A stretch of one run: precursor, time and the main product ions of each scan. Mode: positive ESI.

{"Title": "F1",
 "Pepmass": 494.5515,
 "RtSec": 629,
 "peak_list": [[158.963, 10], [206.922, 5], [226.952, 51], [270.242, 35], [270.320, 6], [271.246, 12], [294.940, 6], [316.802, 5], [362.921, 7], [366.280, 6], [427.813, 5], [445.383, 6], [452.476, 9], [471.789, 6], [481.279, 6], [489.804, 6], [492.402, 100], [492.540, 11]]}

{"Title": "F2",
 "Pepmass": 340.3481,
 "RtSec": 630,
 "peak_list": [[96.079, 80], [147.065, 100], [153.990, 78], [162.900, 80], [196.118, 82], [251.844, 87], [275.122, 87], [286.306, 78], [297.082, 87], [338.340, 87]]}

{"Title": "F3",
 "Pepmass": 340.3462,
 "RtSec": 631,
 "peak_list": [[111.083, 100], [121.109, 85], [123.119, 81], [124.024, 81], [190.908, 89], [200.203, 68], [203.024, 75], [271.296, 89], [272.947, 75], [298.882, 83], [304.305, 83], [322.324, 89], [338.343, 81]]}

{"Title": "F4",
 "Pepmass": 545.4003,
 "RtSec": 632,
 "peak_list": [[112.052, 46], [142.063, 58], [171.064, 77], [225.977, 49], [226.949, 76], [238.159, 39], [274.934, 39], [293.148, 50], [338.289, 49], [348.190, 40], [363.929, 49], [390.222, 49], [419.281, 100], [430.856, 41], [477.300, 58], [508.309, 46], [528.240, 40], [543.389, 78]]}

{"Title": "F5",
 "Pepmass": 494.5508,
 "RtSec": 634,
 "peak_list": [[120.991, 9], [157.135, 10], [158.964, 19], [198.184, 12], [226.953, 58], [242.211, 21], [270.246, 34], [270.318, 12], [271.241, 16], [288.925, 10], [294.940, 18], [310.830, 9], [326.310, 14], [329.945, 11], [378.715, 9], [491.378, 12], [492.401, 100], [492.563, 17]]}

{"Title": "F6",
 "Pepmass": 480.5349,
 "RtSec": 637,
 "peak_list": [[128.951, 83], [174.109, 68], [194.083, 73], [226.948, 100], [228.262, 78], [242.283, 80], [256.297, 75], [264.902, 80], [269.839, 92], [276.933, 75], [282.898, 80], [343.124, 85], [442.299, 68], [449.242, 70], [465.420, 80], [477.321, 85], [477.390, 78], [478.518, 97]]}

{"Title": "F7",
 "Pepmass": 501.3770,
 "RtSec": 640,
 "peak_list": [[62.071, 6], [158.963, 21], [162.941, 5], [184.884, 13], [226.950, 100], [227.954, 7], [238.912, 6], [242.866, 6], [252.871, 9], [294.941, 7], [362.926, 18], [363.922, 6], [370.321, 5], [388.851, 10], [405.034, 8], [466.814, 6], [468.299, 8], [499.356, 15]]}

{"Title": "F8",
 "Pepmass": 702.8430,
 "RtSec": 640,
 "peak_list": [[144.097, 8], [158.963, 23], [200.085, 7], [211.060, 8], [226.951, 36], [229.962, 9], [239.082, 9], [246.872, 9], [294.946, 17], [351.097, 8], [362.925, 34], [363.937, 9], [430.914, 100], [498.903, 17], [566.888, 12], [632.617, 9], [634.878, 8], [700.692, 8]]}

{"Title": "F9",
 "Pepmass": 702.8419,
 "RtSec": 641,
 "peak_list": [[158.965, 15], [226.951, 72], [244.930, 7], [255.983, 6], [256.212, 7], [273.145, 7], [277.180, 6], [312.252, 7], [362.920, 34], [401.939, 6], [430.916, 100], [431.918, 9], [494.555, 7], [498.897, 22], [566.888, 13], [659.434, 6], [699.500, 7], [699.554, 12]]}

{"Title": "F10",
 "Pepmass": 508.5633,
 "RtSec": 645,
 "peak_list": [[80.033, 31], [132.987, 31], [212.206, 27], [213.786, 27], [226.952, 100], [235.137, 26], [254.291, 38], [256.298, 34], [284.326, 30], [294.931, 27], [306.901, 62], [313.283, 27], [321.163, 30], [371.165, 42], [414.769, 29], [463.834, 28], [468.199, 28], [506.546, 31]]}

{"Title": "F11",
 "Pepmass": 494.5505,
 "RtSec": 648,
 "peak_list": [[226.214, 7], [226.953, 100], [241.167, 8], [242.286, 14], [243.306, 8], [270.316, 12], [294.938, 16], [362.927, 21], [366.098, 9], [375.785, 9], [410.985, 7], [430.915, 8], [460.797, 10], [488.138, 7], [489.820, 10], [492.404, 14], [492.442, 16], [492.547, 17]]}

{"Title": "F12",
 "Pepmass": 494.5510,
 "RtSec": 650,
 "peak_list": [[90.980, 16], [158.964, 45], [180.986, 14], [226.950, 100], [239.094, 14], [270.242, 17], [270.316, 30], [271.318, 16], [288.922, 20], [293.256, 14], [298.284, 17], [320.863, 14], [362.928, 24], [453.789, 16], [471.787, 18], [489.804, 16], [492.404, 24], [492.555, 47]]}

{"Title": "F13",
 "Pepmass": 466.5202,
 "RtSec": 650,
 "peak_list": [[158.964, 100], [215.110, 43], [217.883, 42], [226.955, 57], [228.950, 50], [242.284, 55], [242.730, 45], [270.316, 48], [271.323, 47], [310.142, 72], [339.045, 42], [353.275, 50], [398.444, 51], [402.212, 69], [403.850, 55], [422.880, 49], [463.308, 44], [464.307, 44]]}

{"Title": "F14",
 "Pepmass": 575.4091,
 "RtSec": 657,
 "peak_list": [[132.992, 16], [153.906, 17], [158.963, 35], [200.950, 15], [226.953, 16], [235.125, 18], [301.890, 15], [357.913, 15], [390.860, 14], [409.182, 15], [495.561, 14], [505.428, 22], [531.526, 15], [542.471, 18], [571.474, 17], [572.554, 19], [573.408, 100], [573.533, 28]]}

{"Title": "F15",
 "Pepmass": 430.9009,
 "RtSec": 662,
 "peak_list": [[91.043, 3], [95.927, 3], [158.964, 9], [190.127, 2], [221.968, 2], [226.952, 100], [227.956, 4], [228.951, 4], [252.880, 3], [294.936, 4], [320.864, 6], [362.925, 14], [426.460, 3], [427.298, 3], [427.410, 2], [428.306, 3], [428.361, 5], [429.315, 3]]}

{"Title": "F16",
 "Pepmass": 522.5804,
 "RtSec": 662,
 "peak_list": [[149.094, 30], [184.887, 100], [211.216, 30], [254.288, 28], [270.314, 49], [272.313, 24], [316.225, 23], [320.863, 52], [342.200, 28], [352.157, 23], [353.269, 24], [405.904, 23], [459.353, 27], [480.018, 24], [480.362, 27], [489.584, 23], [507.045, 23], [520.586, 60]]}

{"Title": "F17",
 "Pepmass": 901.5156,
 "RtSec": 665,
 "peak_list": [[226.953, 100], [362.920, 21], [430.922, 12], [498.905, 22], [566.888, 28], [629.102, 12], [634.897, 12], [702.837, 13], [703.851, 12], [744.864, 13], [746.277, 11], [765.461, 11], [770.863, 21], [783.464, 12], [823.512, 16], [851.515, 13], [883.536, 12], [898.684, 11]]}

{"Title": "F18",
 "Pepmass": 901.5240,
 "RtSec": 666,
 "peak_list": [[158.962, 16], [226.954, 100], [240.972, 12], [362.921, 32], [430.916, 29], [494.565, 15], [498.907, 12], [566.876, 15], [567.082, 12], [583.907, 11], [591.256, 24], [634.880, 39], [702.871, 24], [770.847, 44], [851.533, 12], [883.606, 11], [884.536, 20], [898.553, 11]]}

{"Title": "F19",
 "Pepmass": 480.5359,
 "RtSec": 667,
 "peak_list": [[134.860, 67], [140.853, 81], [174.940, 100], [204.985, 70], [205.986, 81], [216.923, 68], [264.076, 70], [268.295, 79], [335.152, 89], [345.243, 89], [445.265, 82], [446.787, 79], [460.342, 74], [462.514, 75], [473.710, 75], [478.274, 67], [478.323, 77], [478.535, 68]]}

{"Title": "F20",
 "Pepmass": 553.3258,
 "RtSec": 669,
 "peak_list": [[133.086, 7], [216.926, 7], [228.230, 13], [229.148, 6], [268.964, 6], [371.168, 6], [441.216, 28], [442.217, 10], [464.529, 10], [497.275, 100], [498.189, 7], [498.281, 40], [498.409, 7], [499.276, 8], [516.251, 6], [518.342, 8], [550.624, 13], [551.376, 9]]}

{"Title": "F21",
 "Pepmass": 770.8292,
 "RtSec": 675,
 "peak_list": [[108.106, 10], [158.965, 25], [176.997, 9], [207.114, 12], [226.950, 100], [260.116, 9], [285.105, 11], [341.864, 10], [360.947, 9], [362.927, 38], [430.915, 25], [498.900, 28], [513.284, 11], [566.891, 32], [623.737, 9], [634.866, 15], [702.854, 13], [768.501, 12]]}

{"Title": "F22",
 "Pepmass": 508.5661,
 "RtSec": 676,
 "peak_list": [[158.964, 100], [226.952, 78], [252.241, 58], [257.280, 84], [262.883, 49], [284.315, 48], [294.934, 52], [303.004, 50], [320.015, 65], [320.881, 55], [371.167, 94], [378.864, 50], [379.916, 91], [423.910, 48], [430.922, 68], [438.929, 48], [453.772, 49], [488.818, 48]]}

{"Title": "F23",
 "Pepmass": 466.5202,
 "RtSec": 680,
 "peak_list": [[158.967, 70], [200.195, 48], [214.246, 52], [226.950, 100], [227.947, 46], [242.285, 92], [252.878, 48], [284.823, 61], [306.890, 56], [309.917, 51], [315.347, 51], [321.902, 61], [357.386, 56], [366.954, 54], [427.220, 44], [463.313, 62], [464.121, 58], [464.516, 48]]}

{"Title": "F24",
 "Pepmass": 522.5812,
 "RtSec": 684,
 "peak_list": [[95.939, 4], [184.892, 4], [216.936, 4], [252.877, 5], [254.258, 4], [270.244, 23], [271.245, 4], [298.276, 23], [299.280, 6], [320.865, 5], [321.872, 3], [368.185, 4], [388.850, 6], [479.332, 4], [491.792, 3], [520.437, 100], [520.593, 4], [521.025, 3]]}

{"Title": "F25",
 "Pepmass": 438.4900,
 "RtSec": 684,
 "peak_list": [[164.937, 54], [186.888, 36], [214.265, 56], [216.913, 41], [268.920, 41], [315.162, 40], [359.265, 36], [371.178, 100], [414.281, 34], [435.187, 33], [435.367, 42], [436.330, 37], [436.475, 42]]}

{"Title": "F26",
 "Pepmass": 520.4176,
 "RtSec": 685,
 "peak_list": [[165.159, 9], [221.049, 8], [242.213, 31], [244.917, 9], [252.880, 8], [270.243, 100], [271.244, 30], [271.289, 10], [280.139, 9], [298.272, 89], [299.276, 21], [326.304, 11], [381.189, 9], [388.861, 9], [411.415, 10], [419.986, 11], [437.966, 10], [518.337, 17]]}

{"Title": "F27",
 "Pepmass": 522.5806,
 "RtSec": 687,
 "peak_list": [[184.889, 26], [240.271, 12], [270.242, 28], [271.326, 13], [281.231, 17], [296.349, 13], [298.271, 46], [299.273, 22], [326.297, 15], [344.417, 15], [352.752, 19], [388.837, 12], [452.371, 13], [474.453, 13], [503.314, 15], [519.332, 14], [520.436, 100], [520.573, 37]]}

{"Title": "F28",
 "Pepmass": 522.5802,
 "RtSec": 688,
 "peak_list": [[158.985, 10], [184.893, 15], [226.958, 15], [267.134, 10], [270.242, 18], [298.275, 15], [298.306, 11], [320.863, 16], [326.297, 10], [354.330, 14], [388.854, 28], [430.466, 11], [456.845, 11], [489.306, 16], [509.214, 12], [510.252, 12], [520.438, 100], [520.582, 29]]}

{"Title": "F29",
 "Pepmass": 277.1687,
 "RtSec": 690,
 "peak_list": [[87.104, 38], [137.127, 28], [258.191, 33], [275.043, 31], [275.123, 100], [275.178, 31]]}

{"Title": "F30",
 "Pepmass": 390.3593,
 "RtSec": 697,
 "peak_list": [[151.099, 33], [158.963, 100], [184.892, 37], [188.037, 40], [208.101, 29], [260.236, 34], [267.169, 37], [269.248, 29], [277.170, 42], [320.252, 38], [321.161, 36], [334.210, 40], [342.274, 31], [350.805, 76], [351.127, 42], [385.055, 37], [385.863, 39], [388.287, 34]]}

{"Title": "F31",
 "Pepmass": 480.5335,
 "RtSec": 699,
 "peak_list": [[138.132, 72], [184.980, 82], [242.927, 58], [246.126, 100], [287.063, 54], [371.155, 63], [415.266, 63], [423.709, 55], [435.328, 66], [440.376, 61], [477.416, 75]]}

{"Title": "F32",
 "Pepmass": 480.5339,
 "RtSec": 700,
 "peak_list": [[103.970, 60], [181.099, 53], [219.033, 59], [226.952, 61], [238.248, 53], [242.284, 46], [244.959, 49], [254.288, 54], [347.159, 50], [403.258, 51], [415.662, 56], [441.289, 100], [464.510, 69], [476.379, 50], [477.342, 51], [477.375, 48], [478.232, 50], [478.517, 55]]}

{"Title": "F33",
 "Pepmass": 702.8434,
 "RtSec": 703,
 "peak_list": [[48.967, 5], [158.963, 31], [226.951, 54], [362.927, 46], [363.938, 6], [430.914, 100], [431.917, 11], [432.912, 7], [494.556, 5], [498.898, 26], [515.925, 5], [566.878, 20], [567.889, 6], [634.868, 6], [698.984, 10], [699.453, 7], [700.649, 9], [700.780, 7]]}

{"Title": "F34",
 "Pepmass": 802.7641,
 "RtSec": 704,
 "peak_list": [[146.120, 12], [158.964, 21], [184.091, 10], [216.917, 9], [226.951, 100], [270.988, 10], [291.193, 10], [301.219, 10], [346.776, 11], [362.928, 24], [430.913, 24], [498.900, 26], [503.340, 10], [525.403, 11], [634.879, 30], [702.858, 15], [770.847, 11], [800.647, 10]]}

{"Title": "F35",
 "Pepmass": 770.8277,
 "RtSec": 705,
 "peak_list": [[112.099, 12], [158.965, 25], [200.947, 11], [223.852, 12], [226.950, 100], [228.955, 11], [235.103, 10], [291.210, 12], [294.949, 10], [362.926, 23], [363.041, 11], [430.916, 41], [498.903, 33], [534.402, 12], [566.886, 32], [634.874, 38], [702.875, 13], [766.503, 12]]}

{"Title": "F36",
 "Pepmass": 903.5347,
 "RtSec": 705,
 "peak_list": [[158.965, 11], [226.950, 100], [227.952, 17], [248.171, 10], [294.936, 16], [362.929, 28], [363.933, 17], [430.916, 19], [431.927, 10], [498.889, 13], [631.264, 10], [634.879, 26], [702.861, 26], [703.872, 13], [770.867, 29], [770.940, 12], [901.558, 25], [901.691, 24]]}

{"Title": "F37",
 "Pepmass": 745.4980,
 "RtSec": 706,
 "peak_list": [[161.127, 7], [163.152, 7], [175.032, 7], [243.953, 7], [251.160, 14], [266.986, 7], [270.991, 7], [273.118, 7], [285.209, 7], [291.190, 7], [430.287, 8], [433.878, 7], [495.369, 9], [517.348, 100], [518.353, 29], [519.343, 11], [709.378, 11], [742.815, 8]]}

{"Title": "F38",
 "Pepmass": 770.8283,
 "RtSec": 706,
 "peak_list": [[158.964, 28], [226.951, 100], [227.953, 8], [285.166, 10], [362.929, 31], [363.956, 12], [376.278, 10], [430.914, 21], [431.921, 10], [463.323, 9], [498.899, 47], [566.887, 30], [634.400, 8], [634.872, 27], [702.860, 19], [747.479, 9], [768.614, 21], [768.651, 12]]}

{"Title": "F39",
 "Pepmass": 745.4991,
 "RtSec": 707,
 "peak_list": [[158.960, 24], [179.145, 15], [226.948, 56], [251.163, 41], [252.165, 14], [362.915, 17], [427.375, 13], [430.913, 16], [472.921, 19], [495.358, 23], [495.547, 14], [517.348, 100], [517.400, 14], [518.352, 44], [540.885, 22], [560.675, 15], [709.379, 39], [743.600, 17]]}

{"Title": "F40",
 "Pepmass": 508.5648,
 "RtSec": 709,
 "peak_list": [[81.071, 54], [116.113, 61], [216.923, 54], [226.951, 56], [256.295, 55], [276.944, 58], [304.910, 55], [325.656, 54], [371.156, 86], [374.928, 55], [378.873, 57], [420.260, 61], [431.324, 60], [439.152, 100], [466.049, 60], [489.812, 60], [505.504, 69], [506.557, 89]]}

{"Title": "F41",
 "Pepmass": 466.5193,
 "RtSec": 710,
 "peak_list": [[90.974, 55], [214.249, 38], [226.949, 100], [362.929, 41], [419.301, 36], [430.907, 33], [451.156, 37], [459.280, 45], [464.464, 41], [464.503, 41], [464.543, 38]]}

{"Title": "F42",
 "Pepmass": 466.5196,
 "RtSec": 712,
 "peak_list": [[148.854, 92], [158.961, 84], [187.987, 100], [217.889, 82], [226.947, 80], [242.282, 100], [243.285, 75], [255.982, 86], [327.962, 84], [331.156, 82], [463.439, 71], [464.510, 55], [464.538, 86]]}

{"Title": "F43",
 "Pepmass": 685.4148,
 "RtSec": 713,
 "peak_list": [[146.118, 62], [158.967, 61], [226.951, 100], [255.293, 56], [256.971, 60], [362.926, 56], [430.913, 69], [451.754, 58], [460.254, 57], [465.221, 60], [556.858, 74], [606.594, 72], [665.445, 58], [674.412, 62], [682.522, 75], [682.613, 57], [683.513, 58], [683.672, 59]]}

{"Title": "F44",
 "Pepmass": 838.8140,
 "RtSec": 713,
 "peak_list": [[155.084, 9], [158.964, 17], [226.952, 100], [294.941, 11], [305.175, 10], [352.255, 9], [362.927, 17], [374.166, 9], [398.993, 9], [430.914, 37], [498.902, 28], [565.246, 9], [566.886, 53], [584.231, 9], [634.869, 35], [702.863, 56], [770.854, 16], [836.582, 13]]}

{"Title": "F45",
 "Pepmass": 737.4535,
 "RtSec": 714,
 "peak_list": [[107.080, 13], [111.117, 17], [158.963, 34], [201.072, 16], [226.950, 100], [301.210, 13], [305.206, 16], [362.924, 34], [430.915, 54], [478.550, 16], [496.400, 14], [566.884, 19], [659.199, 17], [733.572, 32], [733.821, 15], [734.554, 14], [734.705, 17], [735.480, 27]]}

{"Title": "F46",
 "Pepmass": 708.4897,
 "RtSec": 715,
 "peak_list": [[158.966, 14], [226.947, 32], [320.255, 14], [383.147, 17], [439.204, 36], [495.272, 100], [496.268, 37], [551.331, 88], [552.320, 41], [553.331, 13], [607.383, 31], [608.389, 22], [663.453, 82], [664.453, 44], [665.459, 14], [704.830, 14], [705.467, 27], [705.543, 14]]}

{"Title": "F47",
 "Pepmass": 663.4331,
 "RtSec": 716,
 "peak_list": [[158.973, 25], [226.951, 58], [362.929, 100], [430.919, 67], [439.201, 78], [440.202, 29], [451.163, 21], [456.852, 19], [479.867, 19], [495.265, 94], [524.825, 33], [551.319, 50], [607.391, 42], [608.383, 18], [614.657, 17], [646.639, 34], [647.672, 26], [661.473, 23]]}

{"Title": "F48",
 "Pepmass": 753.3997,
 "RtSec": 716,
 "peak_list": [[94.065, 9], [226.954, 8], [268.971, 10], [284.962, 9], [291.772, 10], [329.132, 11], [465.432, 10], [532.805, 9], [563.775, 8], [685.438, 100], [686.436, 44], [686.624, 13], [687.303, 9], [687.436, 13], [688.462, 9], [689.668, 10], [709.382, 10], [711.385, 17]]}

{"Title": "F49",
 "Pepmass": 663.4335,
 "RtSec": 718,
 "peak_list": [[158.961, 22], [226.952, 47], [238.857, 12], [253.284, 11], [362.931, 44], [363.171, 12], [430.912, 25], [439.202, 48], [439.263, 17], [495.265, 100], [496.267, 19], [528.860, 12], [551.331, 34], [552.322, 21], [607.394, 44], [608.392, 13], [609.402, 20], [659.485, 11]]}

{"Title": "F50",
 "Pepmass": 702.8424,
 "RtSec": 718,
 "peak_list": [[158.965, 42], [226.951, 97], [227.965, 10], [294.938, 22], [295.934, 9], [362.925, 36], [430.910, 100], [431.922, 14], [439.202, 14], [495.267, 26], [498.900, 63], [506.495, 9], [551.319, 34], [566.906, 18], [607.395, 16], [663.453, 40], [686.449, 10], [699.619, 10]]}

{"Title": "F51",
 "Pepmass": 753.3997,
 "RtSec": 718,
 "peak_list": [[107.970, 8], [158.964, 9], [159.970, 8], [252.869, 8], [447.903, 12], [460.929, 8], [495.575, 8], [507.970, 8], [608.405, 10], [684.336, 9], [685.438, 100], [686.443, 63], [686.635, 20], [687.444, 18], [709.373, 12], [711.362, 13], [733.659, 8], [750.503, 10]]}

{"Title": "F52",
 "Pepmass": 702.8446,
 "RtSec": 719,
 "peak_list": [[107.963, 8], [158.964, 31], [226.950, 100], [294.939, 17], [362.928, 37], [430.859, 9], [430.913, 86], [439.200, 12], [495.272, 37], [498.899, 15], [551.328, 24], [566.465, 8], [566.886, 30], [607.388, 9], [663.442, 31], [685.426, 8], [686.429, 8], [700.502, 8]]}

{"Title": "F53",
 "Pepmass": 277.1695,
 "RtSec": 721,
 "peak_list": [[119.073, 77], [165.936, 75], [193.971, 90], [263.280, 90], [275.122, 100]]}

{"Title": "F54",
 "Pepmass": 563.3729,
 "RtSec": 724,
 "peak_list": [[158.964, 53], [215.215, 7], [218.918, 9], [224.791, 7], [226.950, 100], [230.923, 7], [283.273, 8], [284.306, 9], [294.941, 17], [324.339, 10], [330.888, 7], [362.925, 45], [430.912, 34], [498.894, 13], [498.983, 8], [559.396, 8], [560.515, 11], [561.402, 13]]}

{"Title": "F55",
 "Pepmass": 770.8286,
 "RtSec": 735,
 "peak_list": [[90.986, 10], [158.964, 18], [163.184, 10], [170.054, 11], [226.952, 100], [227.955, 18], [228.954, 12], [362.926, 41], [363.913, 10], [430.914, 38], [498.902, 45], [566.889, 45], [568.122, 9], [568.920, 12], [634.879, 49], [702.851, 11], [702.884, 18], [768.563, 10]]}

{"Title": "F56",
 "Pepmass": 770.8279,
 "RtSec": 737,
 "peak_list": [[108.079, 9], [158.964, 27], [195.901, 7], [226.952, 100], [228.953, 15], [289.169, 8], [295.136, 8], [299.195, 7], [306.978, 7], [362.927, 27], [363.212, 8], [430.912, 31], [498.902, 74], [525.860, 9], [566.890, 30], [567.897, 9], [634.882, 32], [711.619, 8]]}

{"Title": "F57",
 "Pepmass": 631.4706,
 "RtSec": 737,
 "peak_list": [[140.160, 9], [158.965, 38], [159.977, 9], [226.951, 100], [226.984, 8], [260.717, 8], [294.935, 14], [324.360, 8], [362.926, 68], [363.926, 7], [387.264, 8], [430.914, 49], [566.892, 13], [578.518, 7], [599.360, 10], [612.672, 7], [629.317, 9], [629.378, 13]]}

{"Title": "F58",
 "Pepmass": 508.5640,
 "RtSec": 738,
 "peak_list": [[204.174, 58], [226.948, 34], [238.930, 48], [286.326, 55], [381.340, 63], [441.292, 51], [450.509, 63], [466.490, 37], [467.350, 43], [467.398, 48], [496.970, 53], [505.440, 45], [505.505, 100], [506.560, 92]]}

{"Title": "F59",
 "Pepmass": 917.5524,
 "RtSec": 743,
 "peak_list": [[226.973, 13], [294.962, 17], [371.213, 11], [402.243, 9], [447.981, 10], [493.375, 10], [498.961, 9], [537.278, 100], [538.287, 15], [551.318, 19], [571.283, 16], [580.331, 9], [586.334, 10], [613.301, 57], [645.331, 39], [646.307, 10], [885.645, 9], [886.618, 14]]}

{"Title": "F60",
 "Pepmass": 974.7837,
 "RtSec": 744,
 "peak_list": [[153.997, 11], [158.978, 13], [226.972, 100], [294.968, 29], [314.290, 10], [321.095, 9], [362.962, 29], [430.959, 44], [435.327, 11], [449.359, 10], [498.948, 22], [566.944, 13], [634.956, 11], [702.936, 31], [770.920, 22], [838.911, 34], [838.927, 14], [972.674, 10]]}

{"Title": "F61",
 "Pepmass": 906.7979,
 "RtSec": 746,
 "peak_list": [[158.962, 19], [226.951, 100], [227.953, 19], [362.924, 27], [430.907, 15], [498.902, 20], [559.237, 18], [564.266, 17], [566.889, 32], [591.254, 16], [592.262, 18], [593.265, 18], [634.869, 17], [702.864, 19], [770.852, 21], [870.573, 10], [902.582, 34], [903.582, 33]]}

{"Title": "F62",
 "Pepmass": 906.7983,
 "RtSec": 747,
 "peak_list": [[226.951, 100], [362.928, 35], [430.907, 43], [531.244, 17], [532.247, 20], [533.248, 23], [564.268, 28], [591.251, 22], [592.252, 31], [593.255, 38], [624.288, 16], [634.876, 38], [636.880, 24], [702.859, 26], [770.842, 22], [871.568, 21], [902.591, 36], [903.585, 55]]}

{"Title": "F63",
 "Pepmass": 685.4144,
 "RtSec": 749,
 "peak_list": [[47.052, 66], [136.118, 64], [146.091, 48], [213.013, 55], [217.921, 61], [226.952, 87], [249.918, 69], [293.129, 51], [323.011, 54], [362.933, 100], [384.796, 57], [392.901, 69], [402.918, 54], [434.940, 73], [447.301, 58], [464.907, 52], [614.773, 55], [642.498, 53]]}

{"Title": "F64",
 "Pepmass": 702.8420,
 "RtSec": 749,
 "peak_list": [[158.964, 19], [226.951, 100], [242.919, 7], [294.941, 10], [325.081, 6], [362.931, 37], [363.930, 11], [421.252, 8], [430.913, 92], [431.920, 6], [452.549, 8], [498.904, 20], [566.890, 13], [631.484, 7], [632.788, 7], [634.887, 14], [698.444, 6], [699.640, 12]]}

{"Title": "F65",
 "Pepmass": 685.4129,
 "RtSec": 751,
 "peak_list": [[126.124, 10], [135.048, 7], [161.125, 7], [165.044, 7], [214.144, 8], [216.926, 10], [226.944, 52], [358.939, 9], [362.915, 8], [430.927, 13], [496.251, 8], [507.007, 7], [530.524, 7], [566.872, 8], [575.408, 9], [608.837, 7], [621.365, 16], [685.417, 100]]}

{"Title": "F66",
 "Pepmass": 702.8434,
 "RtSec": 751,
 "peak_list": [[69.912, 9], [158.960, 46], [197.109, 9], [218.956, 8], [226.945, 100], [226.973, 15], [227.951, 14], [294.924, 9], [362.915, 44], [364.933, 10], [430.902, 97], [494.547, 14], [498.889, 27], [566.873, 25], [566.922, 9], [699.455, 7], [699.725, 9], [702.851, 10]]}

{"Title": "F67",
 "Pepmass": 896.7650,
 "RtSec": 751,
 "peak_list": [[226.944, 41], [362.923, 10], [420.866, 14], [515.237, 9], [531.223, 39], [532.216, 13], [550.250, 11], [559.218, 22], [560.239, 11], [563.244, 48], [564.250, 13], [591.241, 100], [592.249, 35], [622.266, 19], [623.266, 60], [692.819, 13], [694.790, 11], [869.535, 11]]}

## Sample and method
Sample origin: Cyanobacteria
Acquired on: maXis
Preparation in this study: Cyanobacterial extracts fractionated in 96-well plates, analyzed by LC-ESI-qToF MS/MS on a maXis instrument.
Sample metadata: method: LC-ESI-qToF MS/MS, maXis
Study: Cyanobacteria
